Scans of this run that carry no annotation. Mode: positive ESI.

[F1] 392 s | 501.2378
| m/z | rel. int. |
|---|---|
| 120.076 | 12 |
| 131.019 | 14 |
| 135.114 | 12 |
| 156.094 | 14 |
| 170.066 | 14 |
| 217.133 | 12 |
| 222.115 | 18 |
| 223.109 | 13 |
| 293.359 | 15 |
| 306.245 | 12 |
| 307.199 | 12 |
| 313.022 | 12 |
| 317.145 | 72 |
| 317.195 | 14 |
| 319.142 | 17 |
| 319.169 | 17 |
| 326.140 | 14 |
| 333.059 | 12 |
| 335.151 | 100 |
| 336.157 | 32 |
| 353.163 | 63 |
| 353.222 | 16 |
| 354.170 | 50 |
| 355.150 | 15 |
| 371.088 | 13 |
| 396.199 | 13 |
| 409.189 | 87 |
| 410.192 | 30 |

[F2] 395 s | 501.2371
| m/z | rel. int. |
|---|---|
| 133.065 | 7 |
| 189.999 | 7 |
| 221.087 | 8 |
| 223.138 | 8 |
| 229.130 | 7 |
| 234.145 | 7 |
| 235.125 | 7 |
| 241.981 | 9 |
| 277.219 | 9 |
| 283.811 | 7 |
| 291.146 | 9 |
| 292.140 | 7 |
| 317.141 | 24 |
| 318.197 | 7 |
| 335.152 | 100 |
| 336.157 | 18 |
| 352.246 | 7 |
| 353.163 | 27 |
| 354.170 | 9 |
| 355.170 | 7 |
| 359.198 | 7 |
| 409.191 | 28 |
| 409.259 | 7 |
| 410.191 | 12 |
| 416.931 | 8 |
| 444.290 | 7 |
| 457.268 | 8 |
| 487.066 | 8 |

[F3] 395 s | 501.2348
| m/z | rel. int. |
|---|---|
| 130.046 | 10 |
| 188.206 | 10 |
| 197.114 | 11 |
| 213.812 | 13 |
| 225.147 | 11 |
| 273.116 | 10 |
| 280.729 | 11 |
| 301.138 | 10 |
| 317.144 | 25 |
| 318.142 | 18 |
| 323.155 | 11 |
| 334.307 | 10 |
| 335.150 | 100 |
| 336.144 | 15 |
| 336.166 | 16 |
| 338.965 | 10 |
| 348.948 | 12 |
| 353.164 | 100 |
| 354.168 | 15 |
| 355.169 | 25 |
| 357.162 | 12 |
| 399.235 | 12 |
| 407.174 | 10 |
| 409.187 | 56 |
| 410.190 | 32 |
| 431.201 | 13 |
| 432.714 | 10 |
| 477.223 | 11 |

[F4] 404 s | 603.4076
| m/z | rel. int. |
|---|---|
| 95.083 | 13 |
| 133.086 | 16 |
| 162.051 | 13 |
| 175.146 | 13 |
| 176.060 | 14 |
| 193.100 | 16 |
| 194.010 | 13 |
| 264.086 | 14 |
| 287.076 | 18 |
| 289.094 | 15 |
| 293.958 | 16 |
| 294.681 | 17 |
| 297.243 | 12 |
| 327.326 | 16 |
| 328.345 | 14 |
| 340.002 | 11 |
| 373.174 | 17 |
| 377.066 | 13 |
| 408.178 | 12 |
| 409.219 | 12 |
| 415.391 | 12 |
| 417.659 | 15 |
| 436.000 | 12 |
| 461.970 | 12 |
| 475.280 | 14 |
| 512.269 | 12 |
| 533.221 | 16 |
| 603.407 | 100 |

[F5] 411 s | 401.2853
| m/z | rel. int. |
|---|---|
| 123.123 | 13 |
| 131.000 | 26 |
| 151.005 | 11 |
| 166.097 | 13 |
| 167.916 | 11 |
| 169.101 | 14 |
| 192.148 | 12 |
| 194.032 | 14 |
| 199.071 | 11 |
| 209.941 | 9 |
| 257.142 | 12 |
| 262.094 | 11 |
| 266.852 | 9 |
| 293.127 | 9 |
| 297.157 | 9 |
| 301.204 | 11 |
| 308.283 | 10 |
| 311.190 | 14 |
| 315.130 | 9 |
| 326.984 | 15 |
| 338.321 | 13 |
| 344.116 | 10 |
| 355.208 | 16 |
| 361.156 | 11 |
| 367.123 | 10 |
| 383.155 | 11 |
| 399.311 | 10 |
| 401.284 | 100 |

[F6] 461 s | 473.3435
| m/z | rel. int. |
|---|---|
| 160.063 | 7 |
| 161.093 | 8 |
| 173.100 | 6 |
| 176.065 | 6 |
| 180.132 | 8 |
| 188.959 | 11 |
| 190.155 | 7 |
| 203.970 | 6 |
| 210.111 | 7 |
| 232.084 | 7 |
| 242.009 | 6 |
| 244.906 | 8 |
| 245.922 | 6 |
| 255.229 | 6 |
| 281.162 | 7 |
| 286.033 | 7 |
| 288.023 | 8 |
| 303.146 | 9 |
| 307.819 | 7 |
| 317.864 | 7 |
| 353.105 | 7 |
| 355.234 | 9 |
| 393.307 | 9 |
| 397.109 | 7 |
| 416.262 | 6 |
| 417.212 | 8 |
| 422.801 | 8 |
| 473.343 | 100 |

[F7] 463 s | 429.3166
| m/z | rel. int. |
|---|---|
| 90.976 | 5 |
| 107.079 | 4 |
| 123.118 | 4 |
| 139.078 | 4 |
| 141.023 | 3 |
| 151.054 | 4 |
| 170.113 | 3 |
| 171.102 | 6 |
| 181.123 | 4 |
| 185.056 | 4 |
| 199.133 | 5 |
| 205.121 | 4 |
| 224.840 | 4 |
| 247.051 | 4 |
| 255.020 | 5 |
| 264.911 | 4 |
| 284.918 | 4 |
| 302.112 | 4 |
| 311.296 | 5 |
| 312.943 | 4 |
| 317.099 | 4 |
| 337.207 | 4 |
| 355.227 | 4 |
| 370.272 | 4 |
| 371.164 | 4 |
| 404.823 | 4 |
| 427.269 | 4 |
| 429.319 | 100 |

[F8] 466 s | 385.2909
| m/z | rel. int. |
|---|---|
| 59.950 | 7 |
| 95.026 | 5 |
| 95.110 | 4 |
| 109.100 | 6 |
| 111.120 | 7 |
| 119.132 | 4 |
| 120.054 | 6 |
| 121.066 | 7 |
| 152.077 | 6 |
| 168.981 | 7 |
| 209.992 | 6 |
| 227.132 | 6 |
| 260.830 | 5 |
| 265.143 | 6 |
| 283.272 | 6 |
| 284.116 | 4 |
| 319.784 | 6 |
| 324.021 | 5 |
| 324.236 | 4 |
| 324.323 | 53 |
| 325.329 | 19 |
| 325.379 | 4 |
| 326.327 | 7 |
| 331.214 | 4 |
| 354.309 | 4 |
| 368.350 | 4 |
| 375.092 | 4 |
| 385.288 | 100 |

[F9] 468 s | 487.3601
| m/z | rel. int. |
|---|---|
| 150.095 | 11 |
| 189.164 | 12 |
| 203.110 | 13 |
| 217.074 | 7 |
| 239.089 | 8 |
| 242.148 | 10 |
| 245.071 | 9 |
| 281.109 | 8 |
| 283.266 | 8 |
| 299.127 | 8 |
| 302.098 | 8 |
| 339.210 | 8 |
| 340.317 | 11 |
| 346.210 | 9 |
| 348.904 | 16 |
| 358.990 | 8 |
| 371.156 | 9 |
| 374.165 | 15 |
| 375.177 | 9 |
| 375.924 | 8 |
| 379.172 | 8 |
| 389.245 | 12 |
| 401.124 | 9 |
| 432.329 | 9 |
| 434.096 | 9 |
| 446.169 | 7 |
| 471.093 | 10 |
| 487.358 | 100 |

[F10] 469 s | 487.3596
| m/z | rel. int. |
|---|---|
| 131.000 | 8 |
| 147.115 | 6 |
| 162.046 | 6 |
| 169.023 | 9 |
| 179.085 | 8 |
| 197.970 | 6 |
| 207.065 | 8 |
| 212.136 | 9 |
| 217.171 | 7 |
| 219.106 | 10 |
| 233.167 | 10 |
| 241.796 | 5 |
| 243.288 | 6 |
| 288.192 | 7 |
| 295.763 | 9 |
| 296.328 | 5 |
| 317.864 | 6 |
| 328.802 | 7 |
| 343.220 | 7 |
| 359.179 | 6 |
| 363.210 | 5 |
| 371.168 | 6 |
| 371.229 | 9 |
| 372.172 | 5 |
| 421.315 | 8 |
| 443.960 | 6 |
| 484.475 | 7 |
| 487.359 | 100 |

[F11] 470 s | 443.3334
| m/z | rel. int. |
|---|---|
| 94.037 | 8 |
| 102.089 | 9 |
| 137.099 | 8 |
| 139.071 | 7 |
| 177.088 | 13 |
| 181.097 | 9 |
| 185.078 | 7 |
| 199.837 | 8 |
| 208.136 | 12 |
| 218.924 | 8 |
| 224.131 | 8 |
| 226.139 | 9 |
| 228.967 | 8 |
| 231.101 | 8 |
| 261.258 | 8 |
| 279.154 | 8 |
| 283.266 | 16 |
| 298.673 | 9 |
| 318.261 | 9 |
| 339.969 | 10 |
| 357.193 | 9 |
| 361.186 | 11 |
| 364.424 | 8 |
| 381.383 | 10 |
| 385.185 | 8 |
| 386.227 | 8 |
| 404.196 | 8 |
| 443.335 | 100 |

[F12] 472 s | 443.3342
| m/z | rel. int. |
|---|---|
| 81.072 | 9 |
| 95.052 | 8 |
| 96.084 | 8 |
| 107.084 | 7 |
| 109.105 | 11 |
| 139.919 | 9 |
| 165.028 | 9 |
| 167.085 | 7 |
| 179.147 | 7 |
| 182.134 | 7 |
| 194.911 | 9 |
| 223.097 | 7 |
| 223.766 | 8 |
| 226.145 | 8 |
| 228.158 | 8 |
| 233.125 | 9 |
| 243.069 | 9 |
| 250.136 | 9 |
| 253.187 | 14 |
| 254.183 | 7 |
| 257.997 | 8 |
| 279.148 | 8 |
| 280.160 | 9 |
| 300.295 | 10 |
| 311.296 | 8 |
| 342.411 | 8 |
| 354.688 | 7 |
| 443.333 | 100 |

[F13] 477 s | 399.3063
| m/z | rel. int. |
|---|---|
| 109.099 | 8 |
| 153.141 | 14 |
| 184.888 | 13 |
| 185.094 | 14 |
| 189.115 | 15 |
| 222.931 | 13 |
| 233.112 | 13 |
| 241.080 | 10 |
| 251.184 | 10 |
| 268.143 | 12 |
| 286.023 | 9 |
| 306.141 | 10 |
| 311.292 | 11 |
| 312.310 | 11 |
| 312.933 | 7 |
| 323.046 | 9 |
| 326.327 | 14 |
| 341.202 | 9 |
| 343.165 | 10 |
| 364.918 | 8 |
| 391.166 | 7 |
| 395.167 | 8 |
| 397.300 | 8 |
| 399.307 | 100 |

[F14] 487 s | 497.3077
| m/z | rel. int. |
|---|---|
| 111.002 | 9 |
| 117.056 | 11 |
| 118.058 | 11 |
| 145.060 | 11 |
| 173.034 | 6 |
| 182.077 | 7 |
| 211.125 | 8 |
| 212.764 | 11 |
| 227.164 | 9 |
| 241.237 | 12 |
| 250.111 | 9 |
| 253.220 | 8 |
| 255.049 | 8 |
| 284.140 | 8 |
| 309.166 | 50 |
| 310.167 | 18 |
| 371.168 | 6 |
| 381.263 | 26 |
| 396.951 | 9 |
| 403.652 | 9 |
| 411.240 | 7 |
| 422.303 | 8 |
| 433.326 | 9 |
| 439.173 | 7 |
| 463.338 | 10 |
| 489.430 | 9 |
| 495.239 | 9 |
| 497.308 | 100 |

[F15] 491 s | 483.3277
| m/z | rel. int. |
|---|---|
| 79.983 | 7 |
| 105.064 | 6 |
| 124.035 | 6 |
| 149.016 | 7 |
| 151.044 | 6 |
| 162.046 | 7 |
| 165.092 | 6 |
| 185.039 | 6 |
| 195.930 | 9 |
| 199.135 | 6 |
| 211.133 | 7 |
| 212.132 | 7 |
| 213.076 | 7 |
| 223.063 | 8 |
| 228.016 | 7 |
| 233.112 | 7 |
| 247.870 | 8 |
| 259.026 | 7 |
| 267.154 | 14 |
| 287.005 | 7 |
| 295.187 | 14 |
| 296.187 | 13 |
| 299.120 | 6 |
| 305.052 | 6 |
| 411.102 | 6 |
| 448.738 | 8 |
| 455.824 | 7 |
| 483.327 | 100 |

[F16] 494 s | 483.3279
| m/z | rel. int. |
|---|---|
| 77.882 | 4 |
| 81.065 | 5 |
| 84.079 | 6 |
| 109.098 | 5 |
| 123.114 | 5 |
| 145.079 | 4 |
| 163.119 | 4 |
| 193.191 | 5 |
| 211.128 | 9 |
| 212.144 | 4 |
| 218.016 | 5 |
| 224.054 | 4 |
| 225.037 | 4 |
| 239.163 | 5 |
| 240.163 | 5 |
| 267.155 | 7 |
| 268.158 | 5 |
| 283.052 | 5 |
| 287.207 | 5 |
| 288.125 | 4 |
| 295.188 | 14 |
| 296.189 | 10 |
| 296.231 | 5 |
| 351.250 | 5 |
| 403.105 | 5 |
| 409.186 | 5 |
| 480.272 | 4 |
| 483.328 | 100 |

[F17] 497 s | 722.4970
| m/z | rel. int. |
|---|---|
| 102.093 | 7 |
| 146.065 | 6 |
| 147.064 | 6 |
| 155.072 | 5 |
| 175.930 | 6 |
| 181.153 | 5 |
| 191.091 | 7 |
| 227.099 | 6 |
| 348.084 | 6 |
| 375.300 | 5 |
| 413.260 | 5 |
| 422.258 | 6 |
| 433.997 | 6 |
| 484.761 | 6 |
| 495.280 | 11 |
| 551.330 | 11 |
| 552.336 | 10 |
| 602.332 | 6 |
| 607.391 | 12 |
| 608.393 | 9 |
| 660.373 | 6 |
| 663.451 | 19 |
| 673.268 | 6 |
| 685.434 | 100 |
| 685.531 | 13 |
| 686.435 | 16 |
| 691.004 | 5 |
| 720.394 | 6 |

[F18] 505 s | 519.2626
| m/z | rel. int. |
|---|---|
| 111.076 | 8 |
| 130.108 | 9 |
| 156.950 | 10 |
| 175.030 | 9 |
| 177.085 | 14 |
| 193.125 | 8 |
| 250.029 | 8 |
| 251.051 | 15 |
| 270.243 | 12 |
| 297.071 | 8 |
| 325.160 | 7 |
| 336.160 | 8 |
| 363.169 | 16 |
| 364.173 | 12 |
| 365.179 | 10 |
| 366.042 | 9 |
| 376.094 | 7 |
| 379.362 | 9 |
| 401.096 | 9 |
| 405.229 | 12 |
| 406.208 | 8 |
| 407.150 | 8 |
| 465.377 | 16 |
| 476.008 | 7 |
| 498.127 | 8 |
| 516.380 | 8 |
| 517.298 | 8 |
| 519.260 | 100 |

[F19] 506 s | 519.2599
| m/z | rel. int. |
|---|---|
| 93.056 | 7 |
| 151.147 | 7 |
| 158.090 | 8 |
| 176.987 | 5 |
| 177.087 | 7 |
| 206.031 | 8 |
| 207.030 | 6 |
| 224.235 | 6 |
| 226.216 | 6 |
| 244.164 | 6 |
| 251.047 | 11 |
| 272.211 | 7 |
| 275.171 | 7 |
| 279.026 | 6 |
| 299.234 | 6 |
| 304.157 | 7 |
| 307.109 | 10 |
| 308.114 | 11 |
| 345.231 | 7 |
| 346.073 | 8 |
| 363.175 | 8 |
| 364.158 | 6 |
| 364.188 | 7 |
| 401.200 | 9 |
| 478.784 | 6 |
| 481.166 | 5 |
| 516.390 | 7 |
| 519.264 | 100 |

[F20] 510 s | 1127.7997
| m/z | rel. int. |
|---|---|
| 141.943 | 2 |
| 210.007 | 2 |
| 277.746 | 2 |
| 332.221 | 2 |
| 344.024 | 2 |
| 353.262 | 2 |
| 357.133 | 2 |
| 358.689 | 3 |
| 379.827 | 2 |
| 389.300 | 2 |
| 393.339 | 2 |
| 406.036 | 2 |
| 430.360 | 2 |
| 432.693 | 2 |
| 442.821 | 2 |
| 463.787 | 2 |
| 465.306 | 3 |
| 465.354 | 100 |
| 465.732 | 2 |
| 466.357 | 36 |
| 467.361 | 6 |
| 468.380 | 2 |
| 468.440 | 16 |
| 469.374 | 2 |
| 469.439 | 3 |
| 651.353 | 2 |
| 672.805 | 2 |
| 685.432 | 3 |

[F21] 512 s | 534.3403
| m/z | rel. int. |
|---|---|
| 97.104 | 16 |
| 115.082 | 17 |
| 116.992 | 13 |
| 123.121 | 10 |
| 149.060 | 12 |
| 161.089 | 13 |
| 163.111 | 15 |
| 221.109 | 10 |
| 222.115 | 13 |
| 224.200 | 11 |
| 244.158 | 11 |
| 249.118 | 11 |
| 258.144 | 10 |
| 294.715 | 12 |
| 297.078 | 14 |
| 303.101 | 13 |
| 307.111 | 16 |
| 323.178 | 11 |
| 335.210 | 14 |
| 363.172 | 29 |
| 363.215 | 10 |
| 419.241 | 12 |
| 422.208 | 19 |
| 423.248 | 13 |
| 468.195 | 13 |
| 487.436 | 10 |
| 497.290 | 27 |
| 534.338 | 100 |

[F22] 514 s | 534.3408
| m/z | rel. int. |
|---|---|
| 99.043 | 6 |
| 162.054 | 6 |
| 192.096 | 8 |
| 197.124 | 6 |
| 219.077 | 6 |
| 227.201 | 6 |
| 249.109 | 8 |
| 251.269 | 7 |
| 281.286 | 6 |
| 307.110 | 12 |
| 308.116 | 6 |
| 317.128 | 7 |
| 335.217 | 7 |
| 363.174 | 13 |
| 402.137 | 6 |
| 419.231 | 7 |
| 420.247 | 7 |
| 422.219 | 18 |
| 423.080 | 7 |
| 423.212 | 8 |
| 441.171 | 6 |
| 466.249 | 7 |
| 478.289 | 9 |
| 489.312 | 8 |
| 497.290 | 12 |
| 498.234 | 6 |
| 532.359 | 7 |
| 534.339 | 100 |

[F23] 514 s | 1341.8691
| m/z | rel. int. |
|---|---|
| 305.216 | 2 |
| 476.764 | 2 |
| 483.843 | 2 |
| 570.264 | 2 |
| 588.692 | 2 |
| 608.633 | 2 |
| 620.897 | 2 |
| 654.533 | 2 |
| 663.454 | 12 |
| 664.335 | 2 |
| 664.462 | 8 |
| 665.459 | 2 |
| 675.448 | 3 |
| 678.376 | 2 |
| 679.210 | 2 |
| 679.417 | 100 |
| 679.496 | 6 |
| 679.738 | 2 |
| 679.982 | 2 |
| 680.422 | 63 |
| 681.423 | 12 |
| 681.951 | 2 |
| 682.425 | 6 |
| 683.409 | 2 |
| 685.440 | 12 |
| 686.434 | 2 |
| 714.678 | 2 |
| 1014.435 | 2 |

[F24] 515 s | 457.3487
| m/z | rel. int. |
|---|---|
| 109.069 | 9 |
| 123.118 | 5 |
| 156.074 | 6 |
| 171.128 | 8 |
| 173.134 | 5 |
| 179.136 | 7 |
| 184.891 | 5 |
| 208.124 | 5 |
| 228.131 | 7 |
| 245.152 | 6 |
| 247.214 | 5 |
| 284.006 | 3 |
| 296.896 | 5 |
| 319.120 | 8 |
| 327.268 | 5 |
| 355.197 | 6 |
| 356.329 | 3 |
| 357.377 | 6 |
| 372.168 | 5 |
| 399.183 | 5 |
| 403.217 | 5 |
| 413.262 | 5 |
| 418.264 | 4 |
| 421.262 | 4 |
| 430.331 | 5 |
| 439.277 | 4 |
| 454.243 | 4 |
| 457.348 | 100 |

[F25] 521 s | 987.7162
| m/z | rel. int. |
|---|---|
| 115.073 | 23 |
| 132.159 | 9 |
| 215.143 | 7 |
| 320.257 | 13 |
| 323.163 | 9 |
| 325.271 | 100 |
| 326.140 | 8 |
| 326.270 | 14 |
| 326.300 | 10 |
| 327.281 | 13 |
| 329.152 | 8 |
| 405.019 | 8 |
| 425.266 | 10 |
| 432.280 | 8 |
| 481.305 | 11 |
| 523.174 | 8 |
| 562.235 | 10 |
| 563.499 | 8 |
| 612.277 | 7 |
| 660.348 | 13 |
| 663.504 | 8 |
| 685.432 | 43 |
| 685.559 | 8 |
| 686.437 | 24 |
| 686.533 | 10 |
| 687.430 | 11 |
| 688.440 | 11 |
| 984.691 | 8 |

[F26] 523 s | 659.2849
| m/z | rel. int. |
|---|---|
| 135.116 | 8 |
| 319.109 | 5 |
| 324.182 | 8 |
| 357.219 | 5 |
| 360.314 | 6 |
| 362.411 | 5 |
| 363.168 | 4 |
| 363.206 | 5 |
| 365.243 | 5 |
| 383.139 | 8 |
| 421.188 | 5 |
| 436.194 | 6 |
| 439.204 | 19 |
| 490.688 | 6 |
| 495.263 | 100 |
| 495.340 | 4 |
| 496.031 | 4 |
| 496.267 | 5 |
| 507.438 | 5 |
| 543.033 | 4 |
| 550.345 | 4 |
| 551.328 | 76 |
| 552.346 | 6 |
| 606.677 | 4 |
| 607.389 | 37 |
| 611.534 | 5 |
| 657.393 | 7 |
| 659.284 | 49 |

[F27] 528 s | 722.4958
| m/z | rel. int. |
|---|---|
| 94.050 | 3 |
| 127.152 | 3 |
| 183.060 | 3 |
| 201.084 | 3 |
| 257.071 | 3 |
| 385.212 | 3 |
| 413.250 | 3 |
| 446.316 | 3 |
| 454.289 | 3 |
| 495.296 | 4 |
| 496.258 | 4 |
| 530.470 | 3 |
| 551.324 | 11 |
| 552.259 | 3 |
| 552.340 | 4 |
| 555.571 | 3 |
| 586.488 | 3 |
| 594.764 | 3 |
| 607.387 | 9 |
| 608.387 | 5 |
| 663.454 | 8 |
| 663.570 | 3 |
| 664.453 | 11 |
| 678.845 | 3 |
| 685.435 | 100 |
| 685.522 | 7 |
| 686.433 | 26 |
| 687.392 | 3 |

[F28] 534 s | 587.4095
| m/z | rel. int. |
|---|---|
| 165.056 | 16 |
| 169.043 | 17 |
| 178.136 | 16 |
| 207.133 | 27 |
| 217.142 | 15 |
| 234.146 | 27 |
| 235.128 | 25 |
| 235.171 | 14 |
| 261.093 | 16 |
| 280.152 | 25 |
| 281.135 | 14 |
| 309.129 | 15 |
| 316.200 | 19 |
| 317.182 | 27 |
| 352.216 | 14 |
| 357.166 | 15 |
| 413.239 | 17 |
| 415.272 | 18 |
| 421.252 | 100 |
| 421.318 | 14 |
| 422.254 | 24 |
| 500.979 | 14 |
| 528.319 | 35 |
| 529.329 | 15 |
| 530.342 | 19 |
| 584.388 | 15 |
| 585.383 | 28 |
| 587.412 | 47 |

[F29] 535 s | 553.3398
| m/z | rel. int. |
|---|---|
| 150.097 | 15 |
| 177.113 | 15 |
| 204.123 | 17 |
| 223.065 | 69 |
| 224.061 | 21 |
| 229.137 | 16 |
| 258.172 | 16 |
| 266.990 | 15 |
| 276.157 | 100 |
| 277.159 | 22 |
| 279.169 | 16 |
| 299.056 | 16 |
| 300.076 | 17 |
| 303.155 | 16 |
| 327.200 | 19 |
| 355.072 | 49 |
| 356.072 | 32 |
| 371.099 | 26 |
| 372.095 | 21 |
| 378.226 | 31 |
| 379.237 | 20 |
| 533.352 | 15 |
| 550.324 | 16 |
| 550.368 | 19 |
| 550.620 | 35 |
| 551.364 | 31 |
| 551.632 | 33 |
| 553.345 | 59 |

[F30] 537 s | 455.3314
| m/z | rel. int. |
|---|---|
| 75.071 | 12 |
| 106.086 | 11 |
| 133.102 | 10 |
| 140.834 | 8 |
| 153.054 | 11 |
| 163.108 | 9 |
| 166.079 | 9 |
| 176.062 | 15 |
| 180.976 | 8 |
| 181.043 | 7 |
| 181.128 | 7 |
| 184.888 | 10 |
| 189.006 | 8 |
| 213.037 | 9 |
| 217.033 | 10 |
| 225.153 | 7 |
| 250.060 | 9 |
| 277.209 | 10 |
| 285.260 | 9 |
| 301.141 | 10 |
| 357.203 | 7 |
| 364.241 | 8 |
| 371.156 | 8 |
| 381.793 | 10 |
| 401.076 | 7 |
| 435.219 | 9 |
| 453.319 | 10 |
| 455.332 | 100 |

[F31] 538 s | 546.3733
| m/z | rel. int. |
|---|---|
| 132.103 | 11 |
| 140.064 | 9 |
| 142.973 | 11 |
| 163.042 | 8 |
| 174.124 | 10 |
| 179.069 | 11 |
| 215.087 | 10 |
| 217.115 | 21 |
| 225.078 | 11 |
| 235.128 | 8 |
| 235.153 | 10 |
| 258.145 | 13 |
| 279.271 | 10 |
| 301.207 | 10 |
| 339.195 | 12 |
| 345.163 | 8 |
| 373.207 | 9 |
| 408.246 | 9 |
| 434.250 | 31 |
| 435.245 | 12 |
| 438.251 | 10 |
| 447.371 | 12 |
| 489.319 | 12 |
| 489.376 | 10 |
| 529.439 | 11 |
| 544.307 | 9 |
| 544.353 | 19 |
| 546.375 | 100 |

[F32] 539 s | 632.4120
| m/z | rel. int. |
|---|---|
| 109.067 | 8 |
| 144.073 | 8 |
| 188.949 | 7 |
| 234.144 | 14 |
| 249.109 | 8 |
| 251.102 | 13 |
| 301.213 | 29 |
| 309.160 | 7 |
| 313.227 | 8 |
| 319.227 | 8 |
| 323.199 | 8 |
| 349.142 | 10 |
| 390.124 | 7 |
| 436.668 | 8 |
| 458.250 | 11 |
| 460.264 | 34 |
| 463.237 | 10 |
| 506.284 | 7 |
| 520.285 | 28 |
| 523.406 | 8 |
| 570.380 | 8 |
| 572.388 | 27 |
| 574.377 | 7 |
| 575.359 | 15 |
| 576.373 | 11 |
| 630.395 | 27 |
| 630.642 | 11 |
| 632.414 | 100 |

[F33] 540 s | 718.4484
| m/z | rel. int. |
|---|---|
| 131.050 | 6 |
| 137.129 | 6 |
| 269.248 | 5 |
| 288.162 | 6 |
| 301.770 | 6 |
| 311.134 | 5 |
| 412.224 | 6 |
| 415.249 | 6 |
| 486.275 | 9 |
| 495.259 | 14 |
| 546.302 | 19 |
| 547.406 | 5 |
| 551.325 | 21 |
| 576.497 | 5 |
| 577.522 | 5 |
| 580.525 | 5 |
| 598.405 | 8 |
| 599.426 | 7 |
| 606.327 | 9 |
| 658.420 | 14 |
| 659.429 | 10 |
| 660.442 | 5 |
| 661.460 | 6 |
| 663.454 | 11 |
| 697.436 | 5 |
| 715.455 | 18 |
| 716.456 | 10 |
| 718.448 | 100 |

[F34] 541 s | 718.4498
| m/z | rel. int. |
|---|---|
| 123.121 | 8 |
| 184.888 | 7 |
| 195.005 | 7 |
| 242.155 | 7 |
| 265.264 | 7 |
| 310.227 | 8 |
| 316.153 | 8 |
| 335.152 | 7 |
| 392.795 | 7 |
| 495.266 | 13 |
| 495.323 | 7 |
| 516.557 | 7 |
| 527.298 | 7 |
| 546.303 | 10 |
| 551.327 | 16 |
| 552.328 | 8 |
| 575.499 | 10 |
| 598.401 | 9 |
| 607.387 | 20 |
| 657.428 | 8 |
| 658.427 | 11 |
| 659.430 | 11 |
| 663.457 | 13 |
| 675.231 | 7 |
| 714.444 | 7 |
| 715.452 | 8 |
| 716.438 | 7 |
| 718.449 | 100 |

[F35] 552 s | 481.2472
| m/z | rel. int. |
|---|---|
| 81.070 | 11 |
| 91.061 | 13 |
| 102.087 | 9 |
| 111.983 | 12 |
| 121.102 | 9 |
| 123.123 | 10 |
| 142.937 | 11 |
| 156.089 | 9 |
| 171.079 | 10 |
| 185.140 | 11 |
| 195.100 | 9 |
| 209.118 | 10 |
| 217.163 | 12 |
| 224.021 | 10 |
| 230.102 | 9 |
| 235.052 | 15 |
| 275.080 | 16 |
| 275.118 | 10 |
| 281.186 | 9 |
| 293.093 | 14 |
| 301.162 | 9 |
| 309.149 | 13 |
| 313.189 | 10 |
| 343.150 | 9 |
| 369.083 | 9 |
| 425.178 | 19 |
| 447.275 | 12 |
| 481.246 | 100 |

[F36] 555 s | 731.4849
| m/z | rel. int. |
|---|---|
| 87.047 | 8 |
| 117.088 | 7 |
| 148.032 | 6 |
| 165.087 | 7 |
| 171.138 | 8 |
| 184.070 | 7 |
| 204.083 | 7 |
| 227.135 | 7 |
| 249.133 | 7 |
| 250.142 | 7 |
| 257.189 | 7 |
| 291.122 | 7 |
| 367.142 | 6 |
| 368.351 | 7 |
| 369.175 | 7 |
| 397.081 | 7 |
| 406.974 | 9 |
| 452.072 | 7 |
| 481.266 | 7 |
| 516.854 | 7 |
| 685.431 | 11 |
| 686.438 | 76 |
| 686.568 | 7 |
| 687.438 | 100 |
| 688.443 | 27 |
| 690.434 | 7 |
| 699.979 | 7 |
| 729.462 | 7 |

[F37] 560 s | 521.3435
| m/z | rel. int. |
|---|---|
| 95.093 | 11 |
| 109.063 | 13 |
| 123.123 | 13 |
| 133.086 | 13 |
| 137.999 | 11 |
| 157.082 | 10 |
| 167.055 | 11 |
| 177.146 | 10 |
| 197.079 | 11 |
| 209.133 | 11 |
| 214.104 | 14 |
| 301.142 | 11 |
| 304.199 | 13 |
| 319.238 | 11 |
| 335.010 | 14 |
| 363.196 | 11 |
| 372.031 | 13 |
| 381.298 | 11 |
| 387.268 | 10 |
| 391.268 | 11 |
| 447.250 | 15 |
| 461.310 | 11 |
| 476.191 | 11 |
| 479.271 | 100 |
| 480.274 | 24 |
| 504.404 | 14 |
| 518.305 | 15 |
| 519.471 | 11 |

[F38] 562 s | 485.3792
| m/z | rel. int. |
|---|---|
| 63.092 | 13 |
| 86.058 | 11 |
| 101.071 | 11 |
| 110.908 | 10 |
| 117.043 | 8 |
| 124.111 | 7 |
| 137.132 | 13 |
| 145.099 | 7 |
| 179.069 | 13 |
| 185.817 | 10 |
| 190.896 | 11 |
| 221.076 | 6 |
| 255.242 | 9 |
| 306.158 | 8 |
| 331.330 | 12 |
| 334.740 | 8 |
| 340.137 | 7 |
| 378.210 | 11 |
| 397.192 | 7 |
| 400.038 | 6 |
| 417.228 | 7 |
| 428.379 | 8 |
| 429.379 | 7 |
| 462.389 | 8 |
| 466.458 | 8 |
| 469.314 | 6 |
| 482.314 | 11 |
| 485.383 | 100 |

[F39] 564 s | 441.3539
| m/z | rel. int. |
|---|---|
| 109.096 | 11 |
| 118.078 | 15 |
| 162.999 | 10 |
| 173.032 | 12 |
| 175.109 | 9 |
| 179.072 | 15 |
| 184.891 | 10 |
| 189.014 | 12 |
| 201.121 | 15 |
| 265.222 | 13 |
| 271.238 | 16 |
| 279.080 | 9 |
| 283.179 | 10 |
| 310.311 | 13 |
| 312.314 | 10 |
| 322.107 | 12 |
| 327.272 | 9 |
| 328.179 | 9 |
| 346.166 | 13 |
| 352.673 | 12 |
| 353.192 | 13 |
| 355.253 | 11 |
| 362.669 | 11 |
| 363.324 | 11 |
| 399.235 | 11 |
| 438.502 | 11 |
| 439.502 | 10 |
| 441.355 | 100 |

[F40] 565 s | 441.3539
| m/z | rel. int. |
|---|---|
| 133.100 | 8 |
| 139.071 | 5 |
| 141.090 | 10 |
| 147.122 | 9 |
| 149.130 | 8 |
| 151.079 | 7 |
| 156.965 | 7 |
| 165.110 | 5 |
| 168.179 | 5 |
| 183.064 | 6 |
| 191.141 | 6 |
| 198.189 | 6 |
| 273.154 | 8 |
| 273.226 | 9 |
| 278.081 | 7 |
| 283.213 | 7 |
| 285.217 | 5 |
| 316.385 | 7 |
| 352.688 | 7 |
| 371.168 | 6 |
| 381.263 | 7 |
| 384.246 | 5 |
| 399.232 | 5 |
| 403.214 | 6 |
| 403.417 | 6 |
| 421.242 | 6 |
| 438.986 | 7 |
| 441.354 | 100 |

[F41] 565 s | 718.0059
| m/z | rel. int. |
|---|---|
| 97.066 | 22 |
| 117.090 | 38 |
| 119.091 | 22 |
| 135.045 | 24 |
| 165.018 | 23 |
| 190.131 | 22 |
| 208.957 | 22 |
| 270.151 | 22 |
| 273.177 | 24 |
| 316.156 | 42 |
| 317.163 | 33 |
| 334.168 | 28 |
| 353.166 | 23 |
| 419.213 | 25 |
| 431.169 | 22 |
| 467.318 | 24 |
| 506.362 | 25 |
| 551.333 | 33 |
| 575.506 | 24 |
| 577.524 | 100 |
| 578.518 | 55 |
| 579.521 | 25 |
| 603.326 | 23 |
| 607.400 | 24 |
| 658.430 | 35 |
| 663.451 | 49 |
| 705.540 | 23 |
| 716.434 | 41 |

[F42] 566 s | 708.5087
| m/z | rel. int. |
|---|---|
| 117.093 | 14 |
| 124.077 | 14 |
| 175.133 | 23 |
| 188.100 | 15 |
| 251.007 | 14 |
| 291.214 | 14 |
| 428.219 | 14 |
| 439.198 | 16 |
| 451.151 | 14 |
| 453.295 | 16 |
| 490.226 | 14 |
| 495.263 | 77 |
| 496.277 | 19 |
| 533.060 | 14 |
| 551.329 | 100 |
| 552.333 | 20 |
| 552.493 | 13 |
| 553.321 | 19 |
| 569.978 | 14 |
| 607.391 | 91 |
| 608.392 | 35 |
| 609.401 | 17 |
| 649.475 | 17 |
| 663.451 | 66 |
| 664.458 | 63 |
| 665.458 | 34 |
| 701.106 | 14 |
| 704.415 | 14 |

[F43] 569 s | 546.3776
| m/z | rel. int. |
|---|---|
| 79.058 | 22 |
| 107.048 | 17 |
| 125.007 | 19 |
| 139.073 | 30 |
| 167.069 | 31 |
| 167.093 | 15 |
| 168.070 | 16 |
| 176.142 | 16 |
| 183.067 | 29 |
| 185.080 | 40 |
| 186.088 | 15 |
| 190.161 | 15 |
| 207.065 | 15 |
| 212.121 | 15 |
| 229.026 | 19 |
| 241.111 | 18 |
| 346.787 | 27 |
| 373.300 | 15 |
| 432.073 | 15 |
| 432.238 | 23 |
| 433.239 | 15 |
| 434.254 | 26 |
| 435.254 | 18 |
| 437.214 | 20 |
| 491.325 | 17 |
| 543.413 | 37 |
| 544.422 | 51 |
| 546.376 | 100 |

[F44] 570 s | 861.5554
| m/z | rel. int. |
|---|---|
| 163.112 | 9 |
| 199.131 | 60 |
| 199.913 | 10 |
| 200.131 | 13 |
| 201.132 | 10 |
| 415.174 | 82 |
| 415.269 | 10 |
| 416.172 | 28 |
| 416.238 | 10 |
| 424.131 | 9 |
| 471.236 | 81 |
| 472.235 | 15 |
| 526.444 | 10 |
| 527.299 | 100 |
| 528.300 | 20 |
| 563.224 | 25 |
| 581.239 | 38 |
| 582.235 | 16 |
| 619.288 | 23 |
| 620.296 | 11 |
| 637.305 | 9 |
| 639.383 | 10 |
| 675.358 | 21 |
| 685.432 | 26 |
| 686.438 | 11 |
| 693.360 | 9 |
| 694.371 | 13 |
| 732.424 | 25 |

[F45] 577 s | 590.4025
| m/z | rel. int. |
|---|---|
| 86.098 | 14 |
| 149.101 | 16 |
| 162.908 | 16 |
| 177.088 | 32 |
| 194.124 | 15 |
| 209.124 | 14 |
| 221.121 | 14 |
| 227.210 | 15 |
| 260.122 | 14 |
| 271.150 | 14 |
| 281.299 | 14 |
| 284.120 | 14 |
| 309.200 | 30 |
| 310.307 | 20 |
| 325.208 | 16 |
| 335.212 | 14 |
| 353.229 | 14 |
| 366.147 | 22 |
| 431.165 | 14 |
| 478.274 | 28 |
| 531.304 | 15 |
| 551.321 | 14 |
| 551.386 | 16 |
| 579.338 | 16 |
| 587.058 | 14 |
| 587.537 | 17 |
| 588.394 | 15 |
| 590.401 | 100 |

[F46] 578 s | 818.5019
| m/z | rel. int. |
|---|---|
| 81.903 | 11 |
| 107.048 | 10 |
| 157.085 | 41 |
| 182.090 | 10 |
| 185.121 | 9 |
| 209.101 | 12 |
| 281.176 | 15 |
| 295.183 | 11 |
| 315.671 | 9 |
| 332.187 | 10 |
| 345.744 | 11 |
| 346.162 | 10 |
| 355.163 | 9 |
| 392.205 | 11 |
| 453.265 | 9 |
| 468.315 | 10 |
| 588.301 | 9 |
| 590.352 | 9 |
| 617.428 | 10 |
| 622.869 | 10 |
| 649.325 | 9 |
| 685.430 | 55 |
| 686.440 | 23 |
| 757.492 | 11 |
| 758.489 | 15 |
| 759.479 | 9 |
| 816.483 | 12 |
| 818.506 | 100 |

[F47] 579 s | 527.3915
| m/z | rel. int. |
|---|---|
| 101.930 | 9 |
| 104.971 | 10 |
| 132.088 | 8 |
| 165.056 | 15 |
| 168.174 | 11 |
| 184.888 | 15 |
| 211.124 | 10 |
| 222.121 | 11 |
| 223.094 | 12 |
| 227.156 | 13 |
| 284.120 | 8 |
| 284.794 | 9 |
| 285.278 | 10 |
| 311.106 | 11 |
| 314.750 | 10 |
| 339.145 | 11 |
| 377.105 | 9 |
| 382.344 | 7 |
| 395.692 | 10 |
| 398.846 | 8 |
| 415.197 | 8 |
| 420.789 | 7 |
| 423.219 | 8 |
| 457.312 | 8 |
| 467.219 | 8 |
| 474.331 | 8 |
| 525.285 | 11 |
| 527.389 | 100 |

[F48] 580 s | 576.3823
| m/z | rel. int. |
|---|---|
| 97.029 | 21 |
| 98.107 | 28 |
| 131.066 | 31 |
| 133.091 | 21 |
| 144.069 | 23 |
| 155.145 | 21 |
| 166.093 | 23 |
| 177.106 | 21 |
| 186.136 | 25 |
| 209.072 | 21 |
| 235.147 | 21 |
| 290.167 | 28 |
| 295.309 | 21 |
| 312.381 | 26 |
| 335.293 | 24 |
| 339.083 | 23 |
| 370.043 | 21 |
| 425.914 | 27 |
| 466.242 | 21 |
| 520.391 | 22 |
| 536.335 | 35 |
| 537.306 | 68 |
| 538.308 | 51 |
| 573.381 | 22 |
| 573.450 | 33 |
| 574.400 | 31 |
| 574.462 | 43 |
| 576.379 | 100 |

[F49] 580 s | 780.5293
| m/z | rel. int. |
|---|---|
| 104.103 | 10 |
| 118.085 | 32 |
| 131.071 | 10 |
| 133.166 | 11 |
| 155.093 | 12 |
| 200.119 | 11 |
| 215.146 | 12 |
| 242.282 | 14 |
| 244.851 | 10 |
| 297.184 | 12 |
| 421.111 | 10 |
| 495.262 | 32 |
| 507.269 | 10 |
| 538.513 | 10 |
| 551.328 | 53 |
| 552.337 | 22 |
| 607.392 | 62 |
| 608.394 | 61 |
| 632.251 | 10 |
| 658.445 | 10 |
| 663.455 | 100 |
| 663.522 | 16 |
| 664.460 | 44 |
| 777.463 | 11 |
| 777.516 | 16 |
| 778.225 | 11 |
| 778.498 | 11 |
| 778.582 | 16 |

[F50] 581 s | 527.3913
| m/z | rel. int. |
|---|---|
| 118.967 | 12 |
| 132.098 | 10 |
| 143.976 | 11 |
| 167.070 | 11 |
| 170.134 | 12 |
| 180.111 | 11 |
| 184.888 | 11 |
| 204.027 | 12 |
| 221.745 | 10 |
| 222.125 | 12 |
| 239.090 | 12 |
| 243.152 | 12 |
| 258.278 | 11 |
| 284.127 | 13 |
| 297.870 | 10 |
| 299.275 | 13 |
| 302.216 | 10 |
| 349.139 | 12 |
| 357.404 | 12 |
| 397.700 | 11 |
| 456.352 | 10 |
| 467.202 | 15 |
| 496.474 | 10 |
| 498.350 | 10 |
| 525.168 | 11 |
| 525.288 | 12 |
| 525.363 | 12 |
| 527.393 | 100 |

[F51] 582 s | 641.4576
| m/z | rel. int. |
|---|---|
| 216.136 | 8 |
| 223.094 | 12 |
| 234.147 | 38 |
| 235.131 | 12 |
| 244.130 | 9 |
| 245.133 | 8 |
| 250.144 | 12 |
| 253.153 | 8 |
| 260.127 | 10 |
| 262.141 | 27 |
| 278.137 | 23 |
| 280.153 | 100 |
| 281.135 | 12 |
| 281.160 | 11 |
| 282.176 | 10 |
| 298.164 | 20 |
| 340.176 | 8 |
| 360.146 | 9 |
| 389.193 | 10 |
| 411.287 | 10 |
| 474.279 | 9 |
| 477.317 | 80 |
| 478.318 | 18 |
| 527.311 | 8 |
| 532.294 | 12 |
| 584.390 | 20 |
| 639.431 | 15 |
| 641.450 | 51 |

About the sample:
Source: Pseudomonas aeruginosa
Acquired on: maXis
Preparation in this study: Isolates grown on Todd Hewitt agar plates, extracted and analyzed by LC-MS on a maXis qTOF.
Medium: Todd Hewitt agar
Material: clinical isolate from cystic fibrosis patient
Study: CF Strains Todd Hewitt Agar
